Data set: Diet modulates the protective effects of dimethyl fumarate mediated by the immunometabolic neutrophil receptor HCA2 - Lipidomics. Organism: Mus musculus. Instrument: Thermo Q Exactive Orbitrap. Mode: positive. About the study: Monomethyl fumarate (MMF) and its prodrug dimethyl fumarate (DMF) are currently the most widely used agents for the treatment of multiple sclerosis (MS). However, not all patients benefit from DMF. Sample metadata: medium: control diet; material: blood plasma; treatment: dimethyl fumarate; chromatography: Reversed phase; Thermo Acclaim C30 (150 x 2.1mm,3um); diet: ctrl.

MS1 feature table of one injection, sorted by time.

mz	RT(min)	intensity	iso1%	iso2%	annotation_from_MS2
820.5829	9.35	1.0e8	57	15	C47H82NO8P [M+H]+
806.5657	9.35	9.1e7	48	-	C46H80NO8P [M+H]+
766.5370	9.35	2.1e7	46	-	C43H77NO8P+
1590.1411	9.35	1.8e7	90	-
717.5907	9.39	1.3e7	40	-	SM 35:1;O2, C40H81N2O6P [M+H]+
720.5539	9.46	1.5e7	40	-	C39H79NO8P+
1559.1721	9.46	1.0e7	-	-
1506.2173	9.51	1.6e8	87	42
1511.1726	9.51	6.2e7	88	43
775.5939	9.51	5.3e7	45	-
716.5212	9.51	1.1e7	48	-
1549.1883	9.51	1.1e7	-	-
1535.1725	9.51	1.0e7	128	-
753.6131	9.57	2.1e9	45	12
792.5880	9.57	1.6e8	53	14	PC O-38:6, C46H82NO7P [M+H]+
752.6074	9.57	1.5e8	-	-
1537.1885	9.57	1.0e8	92	44
1640.1671	9.57	5.0e7	90	47
1774.1176	9.57	3.6e7	96	53
1791.1447	9.57	3.4e7	111	63
1561.1880	9.57	3.2e7	99	97
1505.2110	9.57	1.8e7	-	-
627.5338	9.64	4.2e8	44	11
808.5829	9.64	4.2e8	50	-
904.5893	9.64	2.0e8	52	17
818.6033	9.64	1.2e8	52	14	PC O-40:7, C48H84NO7P [M+H]+
887.5626	9.64	6.7e7	53	16
746.5696	9.64	4.8e7	48	13
1671.1392	9.64	2.2e7	96	56
1593.1634	9.64	2.0e7	94	66
909.5449	9.64	1.7e7	56	18
748.5279	9.70	2.1e7	50	-
1551.1514	9.70	1.0e7	50	20
810.5977	9.74	2.3e8	48	13	PC 38:4, C46H84NO8P [M+H]+
766.5738	9.74	1.3e8	50	-	C44H81NO7P+
833.5856	9.80	1.2e7	-	-
796.5845	9.86	2.7e8	50	14	C45H83NO8P+
603.5344	9.86	6.0e7	44	11
807.6360	9.86	5.6e7	51	14
818.5659	9.86	2.8e7	51	-	C45H82NNaO8P+
